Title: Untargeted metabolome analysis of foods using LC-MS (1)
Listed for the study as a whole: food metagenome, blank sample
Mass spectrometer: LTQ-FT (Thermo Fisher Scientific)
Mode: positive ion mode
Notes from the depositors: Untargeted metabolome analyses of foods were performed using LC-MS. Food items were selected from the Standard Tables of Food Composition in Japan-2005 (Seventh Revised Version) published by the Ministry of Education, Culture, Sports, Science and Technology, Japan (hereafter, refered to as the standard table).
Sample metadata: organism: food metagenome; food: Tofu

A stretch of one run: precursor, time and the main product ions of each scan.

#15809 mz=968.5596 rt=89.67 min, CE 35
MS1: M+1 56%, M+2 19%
285.843: 563
330.989: 999
421.302: 241
445.283: 111
451.031: 130
457.506: 504
865.631: 114
937.003: 145
949.475: 117
951.085: 150

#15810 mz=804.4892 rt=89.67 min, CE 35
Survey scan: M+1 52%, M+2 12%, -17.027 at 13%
311.181: 37
373.272: 49
683.255: 159
699.365: 31
743.311: 41
785.421: 32
786.644: 80
787.380: 999

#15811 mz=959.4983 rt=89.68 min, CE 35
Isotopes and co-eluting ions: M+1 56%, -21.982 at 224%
425.146: 70
485.199: 159
486.201: 50
503.397: 74
797.555: 124
798.682: 111
839.574: 50
899.559: 999
900.546: 991
901.536: 82

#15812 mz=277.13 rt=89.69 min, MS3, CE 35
121.005: 60
135.017: 183
149.132: 170
163.024: 48
166.950: 41
179.063: 999
207.179: 49
221.180: 64
241.114: 109
259.219: 239

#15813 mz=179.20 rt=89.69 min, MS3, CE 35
60.491: 74
80.990: 214
91.038: 119
94.990: 152
107.036: 290
119.155: 337
133.074: 838
136.982: 157
159.049: 258
160.982: 999

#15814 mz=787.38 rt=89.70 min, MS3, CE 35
251.151: 154
327.184: 154
356.896: 198
373.281: 553
419.353: 160
460.859: 141
566.997: 210
683.252: 999
699.274: 193
743.552: 422

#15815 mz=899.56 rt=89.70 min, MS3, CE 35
310.966: 110
425.279: 551
443.104: 64
737.665: 131
779.988: 82
786.492: 66
797.632: 904
798.668: 403
839.620: 999
840.676: 412

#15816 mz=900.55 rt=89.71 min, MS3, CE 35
425.277: 457
443.207: 98
444.464: 237
629.442: 122
738.550: 83
797.888: 115
798.561: 871
840.581: 999
842.338: 107
870.332: 84

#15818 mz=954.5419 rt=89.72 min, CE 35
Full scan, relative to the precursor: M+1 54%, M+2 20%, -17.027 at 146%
317.332: 999
860.674: 977

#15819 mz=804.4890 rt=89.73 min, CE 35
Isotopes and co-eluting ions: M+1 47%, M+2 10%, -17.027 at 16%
327.263: 31
373.175: 112
551.333: 31
639.123: 46
663.185: 35
683.379: 146
699.318: 66
787.308: 999

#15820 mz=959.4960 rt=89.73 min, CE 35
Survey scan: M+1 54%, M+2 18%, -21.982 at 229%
371.160: 39
485.162: 222
486.326: 37
503.257: 48
797.568: 108
798.509: 68
839.492: 62
899.593: 999
900.582: 845
901.476: 93

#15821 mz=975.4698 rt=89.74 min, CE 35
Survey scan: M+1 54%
617.670: 248
620.641: 688
760.662: 405
915.528: 999

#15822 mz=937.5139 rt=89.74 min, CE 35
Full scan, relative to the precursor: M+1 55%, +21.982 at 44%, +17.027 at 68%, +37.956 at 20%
344.090: 739
409.778: 999
609.454: 419
782.365: 173
886.158: 158
921.805: 987
935.808: 305

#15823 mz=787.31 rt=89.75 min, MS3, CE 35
251.210: 237
269.208: 196
323.352: 155
373.510: 161
507.352: 159
551.249: 167
595.113: 236
637.115: 291
639.695: 158
683.280: 999

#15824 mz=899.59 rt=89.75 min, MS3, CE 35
311.325: 109
425.162: 534
426.161: 251
443.334: 321
657.430: 381
779.713: 138
797.451: 999
798.675: 623
839.567: 959
840.813: 763

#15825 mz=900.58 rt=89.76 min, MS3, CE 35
425.221: 593
426.125: 181
444.285: 199
498.162: 125
696.499: 87
738.353: 111
797.597: 142
798.702: 974
840.655: 999
841.875: 126

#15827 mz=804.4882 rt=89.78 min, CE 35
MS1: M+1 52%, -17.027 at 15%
265.094: 40
373.256: 88
401.086: 40
416.991: 37
683.287: 182
743.324: 47
787.263: 999

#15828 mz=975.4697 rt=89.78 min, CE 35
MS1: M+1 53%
603.396: 375
633.162: 207
647.913: 223
663.653: 666
838.949: 554
912.681: 999
933.330: 224
944.715: 439
945.427: 165
956.676: 482

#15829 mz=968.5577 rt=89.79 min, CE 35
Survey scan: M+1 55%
330.918: 999
439.154: 104
457.162: 252
461.363: 140
583.855: 476
737.012: 846
781.194: 175
819.090: 158
937.747: 113
951.456: 330

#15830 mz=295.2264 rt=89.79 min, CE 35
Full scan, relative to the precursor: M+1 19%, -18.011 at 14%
196.975: 62
221.151: 38
225.005: 34
237.142: 38
239.237: 178
261.246: 71
279.237: 999

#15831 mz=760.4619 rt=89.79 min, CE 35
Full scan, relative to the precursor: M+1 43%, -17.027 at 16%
309.134: 44
373.260: 75
402.898: 30
416.943: 58
593.410: 43
637.244: 42
639.273: 178
699.379: 40
743.283: 999

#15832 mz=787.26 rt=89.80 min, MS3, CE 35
265.281: 999
297.220: 231
357.136: 179
373.169: 576
447.187: 286
485.356: 323
567.301: 752
625.895: 244
743.240: 246

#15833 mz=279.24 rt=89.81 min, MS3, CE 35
136.956: 227
168.854: 346
180.015: 334
183.116: 358
195.367: 294
219.361: 249
221.208: 951
237.200: 499
243.312: 241
261.264: 999

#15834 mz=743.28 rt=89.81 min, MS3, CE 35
226.864: 320
329.171: 841
387.648: 999
416.941: 241
445.790: 559
463.247: 320
530.641: 499
537.751: 907
639.339: 904

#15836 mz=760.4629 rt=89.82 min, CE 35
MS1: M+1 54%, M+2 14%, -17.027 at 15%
373.313: 52
417.074: 48
639.328: 160
699.298: 35
743.320: 999

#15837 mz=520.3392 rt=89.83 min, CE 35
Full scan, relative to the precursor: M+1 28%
184.034: 209
502.413: 999

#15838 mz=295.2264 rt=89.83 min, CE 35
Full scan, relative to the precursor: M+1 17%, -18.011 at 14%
139.159: 32
197.122: 48
221.229: 44
239.147: 210
256.778: 34
279.141: 999

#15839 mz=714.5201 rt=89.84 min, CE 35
329.072: 30
417.044: 77
443.417: 31
461.092: 39
595.116: 125
611.408: 81
655.093: 58
699.241: 999

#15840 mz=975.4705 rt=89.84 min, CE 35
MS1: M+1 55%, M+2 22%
764.314: 999
766.558: 467

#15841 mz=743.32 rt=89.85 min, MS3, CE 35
295.186: 799
312.935: 506
339.188: 431
373.306: 999
417.354: 895
441.208: 562
533.331: 859
549.676: 500
576.595: 839
725.156: 409

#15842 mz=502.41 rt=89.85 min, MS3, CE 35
163.090: 37
443.304: 999

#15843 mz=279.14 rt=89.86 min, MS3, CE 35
109.015: 207
111.129: 173
133.071: 124
169.115: 166
180.887: 167
203.072: 243
218.905: 140
221.150: 558
243.280: 293
261.030: 999

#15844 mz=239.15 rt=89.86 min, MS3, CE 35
84.764: 214
133.055: 862
137.226: 313
181.087: 678
221.203: 999

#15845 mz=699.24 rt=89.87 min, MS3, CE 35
313.292: 126
390.646: 87
442.300: 97
471.290: 345
595.196: 999
637.044: 275
657.386: 51

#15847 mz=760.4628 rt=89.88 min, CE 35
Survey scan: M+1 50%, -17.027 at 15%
265.048: 35
417.058: 36
463.446: 43
507.277: 45
639.289: 193
655.391: 54
725.461: 31
743.314: 999

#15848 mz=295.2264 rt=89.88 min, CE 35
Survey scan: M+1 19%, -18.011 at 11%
139.017: 34
237.201: 50
239.178: 160
279.136: 999

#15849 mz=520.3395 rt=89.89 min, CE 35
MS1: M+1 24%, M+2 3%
183.966: 170
502.472: 999

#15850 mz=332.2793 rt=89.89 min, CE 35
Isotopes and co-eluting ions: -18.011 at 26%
155.133: 274
166.980: 280
184.983: 181
268.833: 167
272.130: 162
279.238: 194
283.034: 476
297.041: 227
313.996: 885
315.163: 999

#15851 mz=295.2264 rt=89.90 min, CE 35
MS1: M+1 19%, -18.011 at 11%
278.165: 999
279.305: 56

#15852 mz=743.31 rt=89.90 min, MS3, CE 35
251.147: 190
279.035: 333
329.381: 357
339.334: 177
373.390: 530
419.025: 370
445.179: 263
567.187: 236
639.311: 999
724.603: 230

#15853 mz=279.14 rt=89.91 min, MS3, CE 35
94.958: 280
168.981: 203
183.005: 358
197.354: 171
203.237: 460
215.136: 207
221.161: 350
237.281: 415
243.182: 321
261.180: 999

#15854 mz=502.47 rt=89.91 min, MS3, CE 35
263.376: 32
443.383: 999
460.061: 30

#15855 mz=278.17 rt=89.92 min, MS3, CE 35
108.187: 249
121.048: 242
134.563: 359
135.940: 214
138.103: 213
177.993: 543
180.084: 844
222.159: 250
242.374: 399
260.136: 999

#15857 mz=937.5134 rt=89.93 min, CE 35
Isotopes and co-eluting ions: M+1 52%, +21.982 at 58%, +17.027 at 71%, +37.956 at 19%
374.241: 838
542.148: 222
544.490: 457
597.469: 999
732.323: 450
899.964: 182
918.867: 470
920.415: 627

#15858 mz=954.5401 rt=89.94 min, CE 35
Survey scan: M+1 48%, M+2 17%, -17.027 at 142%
511.248: 950
582.359: 420
623.844: 576
729.614: 999
744.795: 560
799.467: 253
851.331: 535
904.935: 564
908.565: 369
918.628: 999

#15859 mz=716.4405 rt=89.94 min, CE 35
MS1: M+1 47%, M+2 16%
507.359: 31
551.407: 48
595.250: 119
655.034: 30
680.919: 37
699.348: 999

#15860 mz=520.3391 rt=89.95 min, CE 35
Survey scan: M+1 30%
183.921: 122
502.374: 999
503.090: 30

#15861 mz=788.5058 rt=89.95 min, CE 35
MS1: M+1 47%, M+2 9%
489.568: 144
603.671: 111
611.775: 110
630.444: 388
647.708: 94
652.530: 201
670.227: 188
734.879: 138
752.456: 791
770.308: 999

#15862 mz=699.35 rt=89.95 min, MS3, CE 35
225.305: 654
373.319: 620
385.108: 442
399.083: 539
416.610: 655
523.208: 367
577.275: 665
595.244: 896
611.131: 999
655.255: 312

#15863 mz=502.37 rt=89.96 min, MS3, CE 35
165.266: 47
181.141: 142
263.189: 47
266.406: 90
443.245: 999

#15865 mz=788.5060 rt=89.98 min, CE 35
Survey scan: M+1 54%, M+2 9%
277.146: 427
435.365: 86
489.269: 105
612.310: 230
630.450: 715
652.461: 273
669.837: 422
752.444: 85
770.531: 999
771.327: 115

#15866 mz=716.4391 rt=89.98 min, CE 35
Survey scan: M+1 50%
373.083: 82
416.839: 82
595.256: 200
697.865: 31
699.249: 999

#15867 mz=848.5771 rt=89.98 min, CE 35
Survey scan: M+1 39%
246.874: 113
343.237: 149
462.516: 400
487.407: 91
518.382: 222
728.533: 158
730.857: 288
810.306: 185
812.413: 511
831.185: 999

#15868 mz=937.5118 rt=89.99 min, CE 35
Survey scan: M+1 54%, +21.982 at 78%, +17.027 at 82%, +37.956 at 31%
507.696: 557
839.701: 331
863.210: 362
877.722: 677
899.541: 104
919.344: 999
920.356: 283
933.560: 217

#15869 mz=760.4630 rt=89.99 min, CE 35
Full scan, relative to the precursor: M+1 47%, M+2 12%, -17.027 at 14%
373.144: 48
522.949: 35
552.138: 38
639.422: 105
640.254: 164
655.974: 30
699.330: 36
743.400: 540
744.320: 999

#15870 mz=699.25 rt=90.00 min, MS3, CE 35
265.298: 144
266.819: 240
329.135: 115
523.665: 120
549.103: 120
551.109: 85
592.967: 471
595.313: 999
607.667: 133
680.991: 118

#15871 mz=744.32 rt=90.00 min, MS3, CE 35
225.244: 786
262.228: 859
271.446: 412
272.193: 221
308.916: 303
330.651: 999
536.321: 356
567.055: 295
598.841: 346
639.605: 450

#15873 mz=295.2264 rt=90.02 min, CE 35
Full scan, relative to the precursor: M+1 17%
179.156: 40
277.224: 999

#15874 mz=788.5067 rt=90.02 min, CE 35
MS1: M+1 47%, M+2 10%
489.473: 81
529.468: 79
603.434: 161
612.649: 254
630.433: 231
652.464: 344
670.326: 279
683.185: 65
752.423: 295
770.339: 999

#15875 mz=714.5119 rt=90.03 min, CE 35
309.252: 54
417.100: 36
595.337: 170
611.429: 41
631.646: 53
655.274: 45
680.530: 37
699.303: 999

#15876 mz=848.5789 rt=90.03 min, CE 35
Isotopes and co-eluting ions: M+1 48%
690.514: 422
730.547: 460
747.559: 111
748.539: 149
794.374: 171
802.263: 94
812.494: 999
829.872: 156
830.647: 979
831.281: 536

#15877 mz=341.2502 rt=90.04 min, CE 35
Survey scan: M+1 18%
247.202: 30
305.234: 41
323.364: 999

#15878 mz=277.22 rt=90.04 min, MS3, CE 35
135.031: 330
149.080: 413
163.114: 280
179.038: 324
207.111: 251
217.125: 244
221.181: 297
235.212: 285
241.195: 479
259.200: 999

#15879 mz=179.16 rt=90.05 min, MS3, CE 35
135.159: 117
161.092: 999

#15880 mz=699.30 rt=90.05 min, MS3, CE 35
221.305: 103
225.308: 143
253.311: 146
353.247: 100
373.317: 252
399.160: 266
416.644: 127
595.156: 999
611.335: 129
655.251: 171

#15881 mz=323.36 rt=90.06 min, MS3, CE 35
134.960: 223
146.644: 199
169.060: 653
183.175: 357
193.221: 200
196.867: 229
245.366: 481
287.331: 309
295.117: 385
305.303: 999

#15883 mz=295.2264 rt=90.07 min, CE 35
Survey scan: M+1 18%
179.091: 40
241.278: 40
259.259: 40
277.254: 999

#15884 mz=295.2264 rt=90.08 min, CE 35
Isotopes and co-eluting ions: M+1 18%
278.143: 999

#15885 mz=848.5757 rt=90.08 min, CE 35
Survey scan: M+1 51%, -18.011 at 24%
355.857: 309
371.861: 502
445.405: 230
534.554: 156
611.364: 133
708.389: 240
730.487: 100
789.393: 110
812.530: 999
830.818: 484

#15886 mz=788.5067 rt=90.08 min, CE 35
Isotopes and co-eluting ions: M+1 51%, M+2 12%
631.452: 514
641.361: 224
653.593: 465
669.939: 102
671.349: 205
743.320: 152
752.249: 88
753.269: 558
770.687: 158
771.668: 999

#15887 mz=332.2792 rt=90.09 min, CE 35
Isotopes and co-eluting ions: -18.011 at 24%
227.229: 855
228.134: 999
237.248: 308
244.823: 165
255.288: 241
257.234: 244
283.325: 267
314.143: 414
315.013: 279
323.158: 414

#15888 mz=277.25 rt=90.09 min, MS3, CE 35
135.004: 413
149.056: 432
163.098: 362
179.130: 197
207.117: 277
221.088: 327
231.177: 211
235.224: 234
241.270: 719
259.245: 999

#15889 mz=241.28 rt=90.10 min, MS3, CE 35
117.220: 178
119.211: 123
143.099: 437
156.835: 250
159.114: 181
170.954: 788
172.981: 999
185.076: 333
199.116: 560
213.160: 175

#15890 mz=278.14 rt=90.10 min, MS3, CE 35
122.063: 175
135.101: 212
149.025: 173
149.976: 241
180.027: 139
208.158: 282
222.256: 255
236.152: 135
242.338: 533
260.245: 999

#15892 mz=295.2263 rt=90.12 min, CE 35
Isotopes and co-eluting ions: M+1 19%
179.142: 39
241.153: 32
259.263: 31
277.207: 999

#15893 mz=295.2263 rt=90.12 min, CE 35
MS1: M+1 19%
180.209: 39
278.158: 999
279.141: 31

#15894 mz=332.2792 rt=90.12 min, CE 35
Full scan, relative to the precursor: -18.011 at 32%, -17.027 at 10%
149.055: 124
166.870: 292
232.141: 103
247.139: 190
279.235: 798
297.169: 142
301.106: 392
314.352: 513
315.091: 999
327.385: 157

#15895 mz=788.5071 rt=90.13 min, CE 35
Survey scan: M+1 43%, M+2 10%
603.849: 190
612.872: 150
631.264: 218
653.411: 374
670.914: 162
735.625: 258
752.978: 210
753.636: 360
770.982: 999
771.855: 595

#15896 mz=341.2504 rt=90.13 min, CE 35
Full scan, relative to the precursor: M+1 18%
247.256: 42
305.293: 33
323.280: 999

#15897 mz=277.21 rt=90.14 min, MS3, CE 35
121.045: 211
135.072: 376
148.979: 400
163.084: 337
207.148: 266
221.160: 347
231.149: 258
235.186: 317
241.212: 697
259.261: 999

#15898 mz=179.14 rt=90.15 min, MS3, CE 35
78.992: 80
95.212: 34
97.053: 54
98.746: 31
123.107: 146
133.363: 107
135.203: 95
136.988: 145
161.060: 999
161.670: 116

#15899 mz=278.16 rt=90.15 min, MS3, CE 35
136.122: 251
150.037: 268
162.096: 192
163.193: 217
164.109: 323
208.243: 260
222.163: 332
232.206: 177
242.126: 537
260.241: 999

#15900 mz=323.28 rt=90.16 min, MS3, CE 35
125.046: 66
168.975: 520
183.077: 518
197.064: 117
225.250: 72
245.287: 118
247.278: 186
287.399: 100
295.167: 222
305.232: 999

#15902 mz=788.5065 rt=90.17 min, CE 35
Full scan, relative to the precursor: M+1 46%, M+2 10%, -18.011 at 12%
530.552: 114
613.757: 132
630.986: 113
648.300: 113
653.677: 147
661.257: 119
753.492: 410
770.346: 227
771.422: 999
772.458: 239

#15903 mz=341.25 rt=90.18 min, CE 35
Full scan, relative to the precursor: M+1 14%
142.973: 32
187.024: 65
247.260: 45
305.227: 68
313.378: 32
323.329: 999

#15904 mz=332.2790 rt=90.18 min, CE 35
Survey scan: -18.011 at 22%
167.111: 280
173.036: 87
175.072: 89
182.986: 140
240.159: 128
283.105: 261
288.293: 94
290.075: 98
304.711: 99
314.391: 999

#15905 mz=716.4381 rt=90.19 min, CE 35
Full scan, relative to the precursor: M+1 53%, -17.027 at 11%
315.339: 127
339.412: 156
417.264: 177
507.430: 166
653.621: 176
656.247: 378
670.255: 128
680.623: 247
699.377: 999
700.202: 228

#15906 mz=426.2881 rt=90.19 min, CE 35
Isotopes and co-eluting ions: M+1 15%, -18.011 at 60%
168.938: 322
263.129: 435
326.115: 418
377.225: 248
380.304: 332
385.006: 260
395.254: 278
407.448: 633
408.230: 999
409.481: 219

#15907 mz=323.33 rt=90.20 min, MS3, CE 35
169.100: 353
183.217: 340
197.144: 240
205.119: 155
210.910: 137
225.123: 195
245.347: 231
247.179: 145
295.374: 178
305.371: 999

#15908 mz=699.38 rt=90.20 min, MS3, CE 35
321.402: 134
355.066: 150
371.166: 239
373.366: 191
401.289: 226
403.272: 209
427.255: 202
551.104: 341
595.218: 999
681.757: 154

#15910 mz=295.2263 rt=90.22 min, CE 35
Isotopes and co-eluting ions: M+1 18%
239.116: 152
279.136: 999

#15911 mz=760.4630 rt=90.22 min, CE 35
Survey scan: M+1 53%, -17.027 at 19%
373.271: 62
639.248: 162
742.683: 123
743.378: 999

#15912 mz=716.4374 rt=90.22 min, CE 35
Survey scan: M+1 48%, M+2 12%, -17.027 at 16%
313.815: 31
453.117: 38
595.376: 150
596.446: 78
612.307: 49
681.023: 46
699.261: 999
700.256: 624

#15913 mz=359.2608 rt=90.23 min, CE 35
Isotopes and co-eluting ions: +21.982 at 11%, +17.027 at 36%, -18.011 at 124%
247.297: 38
251.213: 228
265.208: 95
341.278: 999

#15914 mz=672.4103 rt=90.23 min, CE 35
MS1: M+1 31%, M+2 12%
373.255: 30
551.245: 64
655.282: 999

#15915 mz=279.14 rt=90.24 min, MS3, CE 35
134.987: 129
149.016: 148
165.258: 92
169.196: 148
203.224: 168
219.311: 240
221.095: 499
237.133: 228
243.011: 279
261.256: 999

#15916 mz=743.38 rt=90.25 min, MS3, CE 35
224.899: 110
279.176: 354
375.635: 116
401.096: 164
489.266: 140
535.613: 258
595.225: 148
639.227: 999
655.163: 115
698.776: 246

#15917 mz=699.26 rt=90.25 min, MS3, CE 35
225.188: 133
312.962: 175
355.717: 85
373.313: 170
478.644: 89
489.082: 183
551.396: 120
595.155: 999
655.277: 140
681.464: 130

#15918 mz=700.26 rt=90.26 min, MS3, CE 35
313.325: 165
373.256: 241
400.095: 188
417.018: 465
489.298: 144
508.228: 220
595.194: 999
596.337: 327
612.267: 161
655.399: 143

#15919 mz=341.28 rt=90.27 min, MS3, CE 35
104.904: 89
148.995: 81
150.757: 116
173.115: 196
183.217: 137
187.183: 86
231.050: 382
233.512: 187
251.184: 999
323.468: 376

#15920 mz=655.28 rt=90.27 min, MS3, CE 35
253.028: 101
277.191: 247
339.146: 110
372.983: 175
416.912: 150
445.292: 159
463.335: 174
507.380: 172
550.242: 98
551.286: 999

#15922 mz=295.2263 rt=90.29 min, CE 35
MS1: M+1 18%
197.200: 38
221.217: 63
237.269: 36
239.083: 122
261.273: 33
279.206: 999

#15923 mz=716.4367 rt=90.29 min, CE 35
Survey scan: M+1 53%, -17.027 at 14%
373.382: 36
595.189: 144
596.310: 121
681.343: 33
699.264: 999
700.241: 569

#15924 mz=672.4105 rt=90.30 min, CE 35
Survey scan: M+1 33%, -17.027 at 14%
373.210: 32
551.099: 128
655.270: 999

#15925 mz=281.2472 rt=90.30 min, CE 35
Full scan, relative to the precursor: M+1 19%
169.048: 79
181.033: 50
183.098: 119
185.037: 56
205.043: 69
210.939: 75
223.241: 53
239.209: 187
245.186: 440
263.207: 999

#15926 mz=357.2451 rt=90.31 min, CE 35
251.241: 257
265.244: 126
315.082: 58
340.711: 91
341.389: 999

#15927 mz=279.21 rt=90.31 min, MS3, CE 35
109.239: 192
167.222: 281
172.994: 211
183.237: 225
197.231: 282
208.055: 197
221.296: 310
237.189: 287
243.419: 476
261.275: 999

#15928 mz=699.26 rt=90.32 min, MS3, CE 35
269.207: 52
280.752: 42
313.524: 66
373.296: 156
416.918: 153
463.296: 89
507.039: 136
592.722: 57
595.355: 999
655.233: 155

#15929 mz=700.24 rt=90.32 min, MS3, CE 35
221.515: 251
327.203: 244
359.384: 353
374.508: 269
420.196: 256
491.412: 455
551.263: 227
592.822: 538
595.302: 999
612.439: 252

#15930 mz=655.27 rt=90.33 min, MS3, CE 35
225.024: 110
251.229: 83
311.258: 68
313.118: 64
357.062: 93
373.305: 428
447.157: 90
551.191: 999
567.395: 105
611.182: 98

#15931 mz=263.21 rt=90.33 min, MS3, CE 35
135.182: 55
161.089: 43
163.081: 35
165.154: 121
169.294: 85
191.477: 46
205.252: 97
230.472: 46
245.274: 999

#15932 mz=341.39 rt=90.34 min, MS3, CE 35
135.034: 208
137.228: 136
159.055: 258
172.946: 268
177.006: 192
187.139: 280
233.312: 546
247.271: 607
251.043: 539
323.362: 999

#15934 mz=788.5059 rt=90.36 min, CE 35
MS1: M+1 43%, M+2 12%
611.586: 88
612.393: 109
629.731: 140
630.491: 148
652.467: 244
670.312: 233
734.526: 125
752.381: 703
770.322: 999
771.380: 53

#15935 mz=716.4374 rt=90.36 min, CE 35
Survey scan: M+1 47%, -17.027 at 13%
373.111: 49
417.016: 33
595.306: 144
655.241: 36
699.209: 999

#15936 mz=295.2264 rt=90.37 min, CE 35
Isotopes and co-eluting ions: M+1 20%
196.961: 32
237.242: 44
239.214: 164
279.081: 999

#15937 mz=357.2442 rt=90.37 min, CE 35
251.245: 228
265.189: 51
323.131: 59
341.378: 999

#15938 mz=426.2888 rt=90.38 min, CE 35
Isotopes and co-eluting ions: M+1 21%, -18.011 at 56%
199.129: 232
237.821: 136
241.897: 183
326.277: 201
340.076: 156
354.285: 141
380.022: 338
391.706: 188
408.092: 999
409.385: 273

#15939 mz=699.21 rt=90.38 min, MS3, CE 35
207.327: 80
225.234: 109
373.288: 119
416.924: 145
420.901: 79
507.321: 104
551.377: 213
593.386: 100
595.202: 999
611.307: 120
